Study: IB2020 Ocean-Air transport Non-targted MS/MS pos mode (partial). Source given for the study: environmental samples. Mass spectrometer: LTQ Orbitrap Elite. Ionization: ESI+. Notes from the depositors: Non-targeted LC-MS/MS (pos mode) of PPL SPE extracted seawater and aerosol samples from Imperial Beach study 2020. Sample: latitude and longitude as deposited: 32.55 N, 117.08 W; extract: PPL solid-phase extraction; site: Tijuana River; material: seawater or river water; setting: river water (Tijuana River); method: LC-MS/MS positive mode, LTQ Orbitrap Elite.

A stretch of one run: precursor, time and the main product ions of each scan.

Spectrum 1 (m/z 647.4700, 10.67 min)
  647.468 (100.0)

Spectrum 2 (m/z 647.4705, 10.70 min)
  647.469 (100.0)

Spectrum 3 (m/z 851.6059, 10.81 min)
  851.603 (100.0)
  851.807 (2.6)

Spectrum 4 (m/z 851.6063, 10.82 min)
  851.603 (100.0)
  851.742 (3.4)
  851.807 (3.3)

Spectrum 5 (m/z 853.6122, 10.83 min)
  851.603 (72.5)
  853.609 (100.0)

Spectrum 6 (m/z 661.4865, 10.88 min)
  661.484 (100.0)

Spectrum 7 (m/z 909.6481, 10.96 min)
  909.644 (100.0)
  909.796 (3.5)
  909.869 (3.5)

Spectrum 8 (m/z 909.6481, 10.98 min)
  909.645 (100.0)
  909.796 (4.4)
  909.870 (4.1)

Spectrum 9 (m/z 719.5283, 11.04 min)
  719.526 (100.0)
  719.635 (2.8)

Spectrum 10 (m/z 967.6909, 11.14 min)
  967.685 (100.0)
  967.856 (3.5)
  967.931 (3.7)

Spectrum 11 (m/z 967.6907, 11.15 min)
  967.687 (100.0)
  967.853 (5.0)
  967.933 (4.3)

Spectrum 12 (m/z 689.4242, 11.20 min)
  131.861 (10.4)
  190.244 (10.9)
  237.249 (7.8)
  399.322 (11.4)
  590.371 (33.4)
  591.372 (26.9)
  592.330 (8.4)
  671.408 (12.1)
  672.412 (100.0)
  673.408 (10.8)

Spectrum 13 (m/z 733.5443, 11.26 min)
  733.541 (100.0)
  733.657 (2.9)
  733.703 (3.2)

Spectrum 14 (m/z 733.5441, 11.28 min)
  733.541 (100.0)

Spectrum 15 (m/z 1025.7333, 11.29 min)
  1025.727 (100.0)
  1025.918 (2.8)
  1025.995 (2.7)

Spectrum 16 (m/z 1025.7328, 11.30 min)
  1025.728 (100.0)
  1025.908 (4.6)
  1025.995 (4.4)

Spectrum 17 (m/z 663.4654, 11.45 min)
  311.294 (2.1)
  663.463 (100.0)

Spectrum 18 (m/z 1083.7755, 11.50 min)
  1083.769 (100.0)
  1083.969 (4.4)
  1084.058 (4.2)

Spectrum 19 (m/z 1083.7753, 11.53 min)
  1083.769 (100.0)
  1083.970 (4.1)
  1084.058 (3.4)

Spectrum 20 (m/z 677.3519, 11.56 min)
  557.399 (100.0)
  558.404 (35.4)

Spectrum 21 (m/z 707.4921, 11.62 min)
  707.489 (100.0)
  707.595 (2.8)
  707.644 (2.9)

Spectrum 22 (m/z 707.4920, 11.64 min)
  707.489 (100.0)

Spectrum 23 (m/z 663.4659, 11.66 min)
  311.294 (2.0)
  663.463 (100.0)

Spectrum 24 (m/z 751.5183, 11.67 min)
  751.515 (100.0)

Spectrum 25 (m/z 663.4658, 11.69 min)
  311.294 (2.2)
  663.463 (100.0)

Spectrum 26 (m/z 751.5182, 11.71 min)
  751.514 (100.0)

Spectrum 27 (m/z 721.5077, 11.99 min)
  721.504 (100.0)

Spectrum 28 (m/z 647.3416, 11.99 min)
  128.031 (0.7)
  407.249 (1.4)
  421.265 (0.8)
  435.280 (0.9)
  527.389 (3.5)
  528.393 (1.6)
  562.442 (2.5)
  631.464 (0.7)
  647.338 (100.0)

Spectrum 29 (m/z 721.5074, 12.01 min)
  721.503 (100.0)

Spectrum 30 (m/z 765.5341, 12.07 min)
  765.529 (100.0)
  765.648 (4.1)
  765.704 (3.6)

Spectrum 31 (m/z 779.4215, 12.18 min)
  293.840 (28.1)
  659.468 (100.0)
  660.463 (40.2)

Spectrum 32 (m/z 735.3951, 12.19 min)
  84.008 (62.9)
  92.900 (52.6)
  186.970 (54.0)
  196.887 (49.9)
  503.377 (51.3)
  549.590 (52.5)
  551.744 (61.6)
  615.435 (100.0)
  616.437 (92.1)
  701.662 (51.9)

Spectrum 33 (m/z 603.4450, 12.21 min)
  603.317 (12.5)
  603.442 (100.0)

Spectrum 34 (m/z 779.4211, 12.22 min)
  216.132 (22.8)
  590.125 (30.7)
  659.468 (100.0)
  660.463 (27.0)

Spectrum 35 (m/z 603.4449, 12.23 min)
  603.306 (10.0)
  603.442 (100.0)

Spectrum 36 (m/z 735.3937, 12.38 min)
  309.279 (25.4)
  472.366 (25.8)
  474.377 (23.6)
  500.392 (44.2)
  589.422 (19.9)
  615.442 (100.0)
  616.444 (51.7)

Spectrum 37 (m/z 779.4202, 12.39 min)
  659.461 (1.9)
  660.465 (0.6)
  779.418 (100.0)

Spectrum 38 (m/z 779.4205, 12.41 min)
  216.215 (0.6)
  495.082 (0.6)
  659.468 (2.0)
  660.473 (0.8)
  779.418 (100.0)

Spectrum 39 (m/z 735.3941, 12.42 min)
  236.148 (38.6)
  454.287 (43.8)
  472.357 (63.0)
  482.382 (27.3)
  498.369 (25.7)
  500.388 (55.4)
  615.443 (100.0)
  616.433 (46.4)

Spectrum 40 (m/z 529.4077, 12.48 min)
  528.394 (1.2)
  529.406 (100.0)

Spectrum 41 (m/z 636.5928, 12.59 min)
  152.958 (2.3)
  162.854 (2.5)
  244.806 (2.2)
  281.244 (5.6)
  283.262 (100.0)
  284.266 (55.9)
  309.278 (76.0)
  310.281 (54.6)
  311.293 (9.5)
  312.296 (5.8)

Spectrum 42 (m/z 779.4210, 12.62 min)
  227.199 (1.4)
  255.229 (1.0)
  659.466 (2.2)
  660.465 (0.6)
  779.416 (100.0)

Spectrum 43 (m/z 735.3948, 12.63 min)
  472.361 (0.9)
  474.377 (0.6)
  500.393 (0.8)
  615.442 (1.9)
  735.391 (100.0)

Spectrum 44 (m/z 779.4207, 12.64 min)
  633.038 (0.5)
  659.468 (1.7)
  660.468 (0.8)
  779.416 (100.0)

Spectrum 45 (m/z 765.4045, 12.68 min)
  198.972 (33.4)
  509.265 (39.4)
  645.446 (100.0)

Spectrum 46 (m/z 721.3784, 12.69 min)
  94.973 (0.6)
  311.295 (0.8)
  339.326 (0.6)
  397.274 (0.5)
  435.284 (0.8)
  601.424 (2.7)
  602.423 (1.1)
  721.368 (100.0)

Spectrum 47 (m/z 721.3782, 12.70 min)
  309.278 (23.6)
  311.291 (23.2)
  383.259 (25.2)
  435.279 (33.0)
  601.426 (100.0)
  602.428 (23.5)

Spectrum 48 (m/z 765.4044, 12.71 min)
  645.455 (100.0)
  646.448 (27.8)
  677.463 (37.1)

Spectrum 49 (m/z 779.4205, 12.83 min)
  283.263 (0.5)
  659.468 (2.0)
  660.464 (0.8)
  779.417 (100.0)

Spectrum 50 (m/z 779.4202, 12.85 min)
  236.238 (0.9)
  659.468 (1.9)
  660.470 (0.8)
  779.416 (100.0)

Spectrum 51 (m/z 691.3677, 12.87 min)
  307.262 (7.5)
  309.277 (100.0)
  311.293 (13.5)
  571.416 (2.1)
  691.365 (78.5)

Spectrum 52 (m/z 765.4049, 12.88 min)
  645.454 (100.0)

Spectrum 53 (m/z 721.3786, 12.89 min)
  185.024 (25.5)
  309.279 (35.4)
  397.270 (26.9)
  601.425 (100.0)
  602.422 (34.4)

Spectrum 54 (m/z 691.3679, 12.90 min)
  307.262 (7.3)
  309.277 (100.0)
  311.293 (13.4)
  571.414 (3.1)
  691.364 (71.0)

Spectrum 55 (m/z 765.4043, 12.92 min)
  198.974 (0.9)
  324.997 (0.6)
  645.451 (1.8)
  765.402 (100.0)

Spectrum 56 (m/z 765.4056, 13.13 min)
  75.882 (0.6)
  141.164 (0.6)
  198.973 (1.2)
  283.263 (1.2)
  312.298 (0.7)
  458.200 (0.6)
  645.458 (2.2)
  646.450 (0.9)
  743.688 (1.0)
  765.403 (100.0)

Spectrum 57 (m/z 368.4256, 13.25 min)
  324.325 (2.1)
  368.424 (100.0)

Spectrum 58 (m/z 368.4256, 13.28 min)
  324.325 (3.5)
  368.424 (100.0)

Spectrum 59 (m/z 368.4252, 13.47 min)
  324.325 (1.6)
  368.424 (100.0)

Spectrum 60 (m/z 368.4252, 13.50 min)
  324.325 (0.7)
  368.424 (100.0)

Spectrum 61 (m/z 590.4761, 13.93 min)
  180.137 (5.4)
  278.114 (3.1)
  296.127 (2.3)
  313.272 (3.3)
  334.239 (6.8)
  348.250 (28.5)
  352.151 (8.7)
  352.251 (3.5)
  362.265 (2.5)
  590.478 (100.0)

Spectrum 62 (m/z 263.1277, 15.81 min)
  189.091 (28.2)
  189.127 (24.4)
  199.111 (24.2)
  203.106 (100.0)
  203.142 (33.2)
  217.121 (67.2)
  217.158 (27.7)
  245.116 (82.2)
  245.152 (58.7)
  245.226 (25.0)
